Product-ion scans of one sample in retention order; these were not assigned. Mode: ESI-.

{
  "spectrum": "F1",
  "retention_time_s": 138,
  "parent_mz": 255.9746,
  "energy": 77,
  "data": [[57.976, 19], [59.014, 21], [61.988, 36], [79.957, 99], [96.960, 269], [154.948, 12], [155.947, 23], [170.997, 999], [239.166, 12]]
}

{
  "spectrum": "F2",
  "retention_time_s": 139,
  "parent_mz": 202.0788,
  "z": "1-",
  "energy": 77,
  "data": [[59.014, 50], [121.030, 999]]
}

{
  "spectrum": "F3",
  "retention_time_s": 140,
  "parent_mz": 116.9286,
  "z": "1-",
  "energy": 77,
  "data": [[44.998, 8], [59.014, 14], [71.014, 31], [87.009, 13], [99.926, 309], [116.929, 999]]
}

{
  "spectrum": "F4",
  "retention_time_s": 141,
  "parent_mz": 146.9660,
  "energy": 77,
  "data": [[45.993, 31], [61.988, 999], [146.966, 14]]
}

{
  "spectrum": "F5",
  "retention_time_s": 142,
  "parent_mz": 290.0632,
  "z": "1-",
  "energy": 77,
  "data": [[61.988, 999]]
}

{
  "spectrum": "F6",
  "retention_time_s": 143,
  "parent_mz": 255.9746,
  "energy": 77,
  "data": [[57.976, 16], [59.014, 19], [61.988, 48], [79.957, 123], [96.960, 297], [155.947, 25], [164.109, 16], [170.997, 999]]
}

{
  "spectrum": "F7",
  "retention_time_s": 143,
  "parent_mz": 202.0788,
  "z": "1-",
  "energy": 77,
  "data": [[59.014, 42], [121.030, 999]]
}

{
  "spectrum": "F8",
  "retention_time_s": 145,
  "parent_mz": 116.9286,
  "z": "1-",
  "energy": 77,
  "data": [[44.998, 9], [59.014, 15], [71.014, 28], [87.009, 14], [99.926, 320], [100.926, 5], [116.929, 999]]
}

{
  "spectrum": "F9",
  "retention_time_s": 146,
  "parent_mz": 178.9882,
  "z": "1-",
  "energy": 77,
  "data": [[41.999, 17], [68.996, 25], [72.046, 27], [79.957, 999], [80.965, 124], [106.981, 195], [114.056, 37], [116.072, 64], [124.007, 60]]
}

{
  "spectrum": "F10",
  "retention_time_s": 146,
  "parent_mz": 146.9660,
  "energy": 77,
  "data": [[45.993, 27], [61.988, 999], [146.966, 17]]
}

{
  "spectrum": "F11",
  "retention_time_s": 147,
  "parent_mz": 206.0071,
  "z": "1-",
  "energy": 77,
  "data": [[61.988, 999], [121.030, 21], [144.020, 25], [189.018, 24]]
}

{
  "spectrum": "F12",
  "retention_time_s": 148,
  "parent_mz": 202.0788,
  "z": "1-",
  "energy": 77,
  "data": [[59.014, 45], [121.030, 999]]
}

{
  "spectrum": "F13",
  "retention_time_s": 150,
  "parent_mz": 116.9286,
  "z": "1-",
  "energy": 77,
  "data": [[44.998, 9], [59.014, 10], [71.014, 25], [87.009, 10], [99.926, 308], [116.929, 999]]
}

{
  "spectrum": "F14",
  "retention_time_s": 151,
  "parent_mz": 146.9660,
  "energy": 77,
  "data": [[45.993, 29], [61.988, 999], [87.009, 19], [146.966, 16]]
}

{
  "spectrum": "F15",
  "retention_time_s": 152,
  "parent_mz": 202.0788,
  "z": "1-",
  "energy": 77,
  "data": [[59.014, 54], [117.929, 15], [121.030, 999]]
}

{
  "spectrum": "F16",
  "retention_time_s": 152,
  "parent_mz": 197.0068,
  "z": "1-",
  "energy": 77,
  "data": [[61.988, 13], [85.041, 19], [86.970, 13], [87.009, 999], [127.001, 48], [134.865, 65], [178.984, 16]]
}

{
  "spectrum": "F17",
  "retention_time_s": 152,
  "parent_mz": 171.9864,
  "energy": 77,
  "data": [[41.998, 14], [45.993, 30], [61.988, 999], [87.009, 135], [101.981, 48], [134.865, 53], [136.863, 72], [154.948, 13]]
}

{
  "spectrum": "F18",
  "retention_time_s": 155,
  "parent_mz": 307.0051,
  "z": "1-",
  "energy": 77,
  "data": [[59.014, 14], [61.988, 48], [79.957, 27], [80.965, 11], [86.970, 13], [87.009, 999], [108.991, 10], [127.001, 75], [137.987, 64], [141.988, 14], [197.007, 168], [237.008, 26]]
}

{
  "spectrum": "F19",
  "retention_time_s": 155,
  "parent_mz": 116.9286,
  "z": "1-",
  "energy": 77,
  "data": [[59.014, 10], [71.014, 14], [87.009, 7], [99.926, 287], [100.926, 6], [116.929, 999]]
}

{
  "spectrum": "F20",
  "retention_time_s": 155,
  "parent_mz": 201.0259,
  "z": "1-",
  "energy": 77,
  "data": [[49.716, 114], [75.465, 114], [79.799, 128], [96.609, 106], [118.673, 113], [121.030, 999], [157.160, 137], [176.509, 129]]
}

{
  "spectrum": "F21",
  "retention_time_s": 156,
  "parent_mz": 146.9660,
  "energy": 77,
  "data": [[45.993, 31], [61.988, 999], [87.009, 24], [146.966, 12]]
}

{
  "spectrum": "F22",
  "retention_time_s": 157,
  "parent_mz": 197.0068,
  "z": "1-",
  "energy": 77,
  "data": [[86.970, 15], [87.009, 999], [127.001, 47], [134.865, 19]]
}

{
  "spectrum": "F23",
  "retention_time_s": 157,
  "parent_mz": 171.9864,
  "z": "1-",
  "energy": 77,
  "data": [[45.993, 25], [61.988, 999], [87.009, 127], [101.981, 45], [134.865, 37], [136.863, 56]]
}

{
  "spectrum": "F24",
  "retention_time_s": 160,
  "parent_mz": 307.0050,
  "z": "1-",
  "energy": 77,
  "data": [[61.988, 40], [79.957, 18], [86.970, 18], [87.009, 999], [127.001, 72], [137.987, 45], [197.007, 173], [237.008, 15]]
}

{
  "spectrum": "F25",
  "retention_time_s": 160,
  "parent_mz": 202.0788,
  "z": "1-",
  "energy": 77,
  "data": [[59.014, 63], [71.014, 23], [87.009, 35], [117.924, 27], [117.929, 46], [121.030, 999], [123.902, 38], [132.082, 21], [137.941, 27], [159.045, 20], [169.062, 20], [177.011, 19]]
}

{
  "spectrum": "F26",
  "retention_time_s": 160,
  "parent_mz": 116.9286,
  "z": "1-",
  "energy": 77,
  "data": [[59.014, 10], [71.014, 17], [99.926, 331], [100.926, 6], [116.929, 999]]
}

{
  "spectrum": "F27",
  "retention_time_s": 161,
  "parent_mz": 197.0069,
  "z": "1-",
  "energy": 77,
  "data": [[86.970, 12], [87.009, 999], [127.001, 49], [134.865, 20]]
}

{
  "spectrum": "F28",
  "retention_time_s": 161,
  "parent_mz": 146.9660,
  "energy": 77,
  "data": [[45.993, 32], [61.988, 999], [87.009, 30], [146.966, 16]]
}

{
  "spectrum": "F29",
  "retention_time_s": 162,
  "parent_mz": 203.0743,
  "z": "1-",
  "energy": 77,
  "data": [[99.873, 153], [121.030, 999], [127.028, 159], [147.984, 164]]
}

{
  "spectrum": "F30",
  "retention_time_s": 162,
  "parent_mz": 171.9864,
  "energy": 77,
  "data": [[45.993, 29], [61.988, 999], [87.009, 129], [101.981, 44], [134.865, 56], [136.863, 59]]
}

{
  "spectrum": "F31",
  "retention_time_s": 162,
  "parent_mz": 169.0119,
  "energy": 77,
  "data": [[41.999, 19], [59.014, 25], [85.041, 16], [87.009, 999], [132.868, 25], [134.866, 84], [151.059, 11]]
}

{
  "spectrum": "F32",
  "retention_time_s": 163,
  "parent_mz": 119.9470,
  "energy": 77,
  "data": [[45.993, 39], [61.988, 999], [65.015, 11], [79.957, 647], [89.966, 15], [119.947, 60]]
}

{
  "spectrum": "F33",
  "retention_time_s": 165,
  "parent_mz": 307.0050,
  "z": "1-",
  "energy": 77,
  "data": [[61.988, 57], [79.957, 33], [80.965, 13], [87.009, 999], [108.991, 15], [127.001, 87], [137.987, 60], [141.988, 12], [197.007, 186]]
}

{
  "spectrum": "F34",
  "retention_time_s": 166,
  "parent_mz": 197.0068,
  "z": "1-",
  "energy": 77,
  "data": [[86.970, 11], [87.009, 999], [127.001, 53], [134.865, 23]]
}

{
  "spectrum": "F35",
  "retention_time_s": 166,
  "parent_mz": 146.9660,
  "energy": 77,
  "data": [[45.993, 30], [61.988, 999], [87.009, 36], [146.966, 13]]
}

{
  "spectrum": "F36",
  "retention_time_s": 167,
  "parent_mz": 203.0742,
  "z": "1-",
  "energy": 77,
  "data": [[49.961, 962], [59.014, 999], [80.970, 882], [84.109, 976]]
}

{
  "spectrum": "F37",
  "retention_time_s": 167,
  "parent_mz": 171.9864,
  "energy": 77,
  "data": [[45.993, 25], [61.988, 999], [87.009, 122], [101.981, 43], [134.866, 55], [136.863, 58]]
}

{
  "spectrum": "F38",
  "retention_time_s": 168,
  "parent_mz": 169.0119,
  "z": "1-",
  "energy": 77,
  "data": [[41.999, 14], [59.014, 29], [85.041, 11], [87.009, 999], [132.868, 25], [134.866, 71]]
}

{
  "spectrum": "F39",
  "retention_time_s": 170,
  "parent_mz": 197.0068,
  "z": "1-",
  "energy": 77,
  "data": [[86.970, 13], [87.009, 999], [127.001, 50], [134.866, 20]]
}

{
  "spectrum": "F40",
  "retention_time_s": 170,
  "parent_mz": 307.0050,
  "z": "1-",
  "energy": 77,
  "data": [[61.988, 57], [79.957, 25], [80.965, 13], [86.970, 12], [87.009, 999], [108.991, 11], [127.001, 97], [137.987, 53], [197.007, 165]]
}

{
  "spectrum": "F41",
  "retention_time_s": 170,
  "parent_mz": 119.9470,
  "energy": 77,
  "data": [[45.994, 50], [61.988, 999], [65.015, 20], [77.970, 10], [79.957, 552], [89.966, 17], [119.947, 85]]
}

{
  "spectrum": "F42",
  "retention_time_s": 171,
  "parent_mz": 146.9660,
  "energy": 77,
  "data": [[45.993, 33], [61.988, 999], [71.050, 20], [87.009, 38], [146.966, 13]]
}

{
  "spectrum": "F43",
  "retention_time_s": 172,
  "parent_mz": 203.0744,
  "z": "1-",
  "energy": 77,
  "data": [[47.925, 854], [73.992, 900], [79.929, 974], [141.930, 999]]
}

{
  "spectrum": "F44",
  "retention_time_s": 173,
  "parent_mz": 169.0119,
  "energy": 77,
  "data": [[41.999, 14], [59.014, 38], [61.988, 11], [85.041, 11], [87.009, 999], [132.868, 24], [134.865, 90]]
}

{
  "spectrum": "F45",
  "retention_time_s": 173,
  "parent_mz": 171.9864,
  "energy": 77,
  "data": [[45.993, 28], [61.988, 999], [87.009, 128], [101.981, 48], [134.865, 71], [136.863, 75]]
}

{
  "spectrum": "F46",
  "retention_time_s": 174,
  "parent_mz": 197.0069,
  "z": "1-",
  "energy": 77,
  "data": [[86.970, 13], [87.009, 999], [110.000, 15], [122.000, 94], [127.001, 46], [127.015, 27], [134.865, 19], [139.002, 48], [154.026, 123], [165.005, 67]]
}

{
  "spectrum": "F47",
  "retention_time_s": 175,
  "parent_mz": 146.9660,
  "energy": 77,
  "data": [[45.993, 31], [61.988, 999], [71.050, 12], [87.009, 41], [146.966, 13]]
}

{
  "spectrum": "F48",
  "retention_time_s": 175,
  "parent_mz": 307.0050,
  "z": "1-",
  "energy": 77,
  "data": [[61.988, 41], [79.957, 15], [86.970, 13], [87.009, 999], [108.991, 14], [122.000, 52], [127.001, 94], [127.015, 12], [137.987, 40], [154.026, 111], [165.006, 56], [197.007, 189], [197.032, 233]]
}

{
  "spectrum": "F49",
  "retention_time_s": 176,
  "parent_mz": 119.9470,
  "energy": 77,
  "data": [[45.993, 40], [61.988, 999], [79.957, 418], [89.966, 14], [119.947, 59]]
}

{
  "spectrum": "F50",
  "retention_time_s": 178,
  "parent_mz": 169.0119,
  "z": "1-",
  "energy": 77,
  "data": [[41.999, 13], [59.014, 42], [87.009, 999], [132.868, 24], [134.865, 74]]
}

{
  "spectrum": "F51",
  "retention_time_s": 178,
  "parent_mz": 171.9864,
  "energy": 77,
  "data": [[45.993, 24], [61.988, 999], [87.009, 123], [101.981, 48], [134.866, 84], [136.863, 99], [154.948, 18]]
}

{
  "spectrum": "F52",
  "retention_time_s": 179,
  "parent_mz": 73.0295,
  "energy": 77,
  "data": [[44.998, 20], [73.030, 999]]
}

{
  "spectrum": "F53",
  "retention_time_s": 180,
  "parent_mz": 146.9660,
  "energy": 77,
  "data": [[45.993, 31], [61.988, 999], [71.050, 10], [87.009, 28], [146.966, 12]]
}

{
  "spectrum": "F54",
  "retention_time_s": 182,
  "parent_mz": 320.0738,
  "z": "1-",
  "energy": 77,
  "data": [[61.988, 999], [87.009, 12], [119.947, 11]]
}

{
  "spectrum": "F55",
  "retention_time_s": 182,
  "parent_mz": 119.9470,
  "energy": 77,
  "data": [[45.993, 33], [61.988, 999], [79.957, 313], [119.947, 71]]
}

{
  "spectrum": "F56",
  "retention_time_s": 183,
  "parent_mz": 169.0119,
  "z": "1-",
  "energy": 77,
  "data": [[41.999, 18], [59.014, 36], [85.041, 16], [87.009, 999], [109.041, 23], [125.061, 11], [132.868, 26], [134.865, 64], [151.051, 10]]
}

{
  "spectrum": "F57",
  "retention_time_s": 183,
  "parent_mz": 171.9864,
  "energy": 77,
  "data": [[45.993, 29], [61.988, 999], [76.970, 22], [87.009, 129], [101.981, 37], [134.865, 103], [136.863, 100], [154.947, 66]]
}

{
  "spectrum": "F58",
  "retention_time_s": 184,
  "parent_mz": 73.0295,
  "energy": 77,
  "data": [[44.998, 12], [73.030, 999]]
}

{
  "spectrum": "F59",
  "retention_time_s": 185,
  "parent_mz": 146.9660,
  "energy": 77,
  "data": [[45.993, 31], [61.988, 999], [87.009, 15], [146.966, 15]]
}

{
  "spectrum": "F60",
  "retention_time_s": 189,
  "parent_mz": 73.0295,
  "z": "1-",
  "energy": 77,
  "data": [[44.998, 23], [73.030, 999]]
}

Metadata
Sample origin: Mus musculus
MS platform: Thermo orbitrap exploris 240
Treatment: unlabeled BCAA
Genotype: control (empty vector)
Material: differentiated brown adipocytes
Sample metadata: chromatography: HILIC; ACQUITY UPLC BEH Amide (100 × 2.1mm, 1.7um)
Data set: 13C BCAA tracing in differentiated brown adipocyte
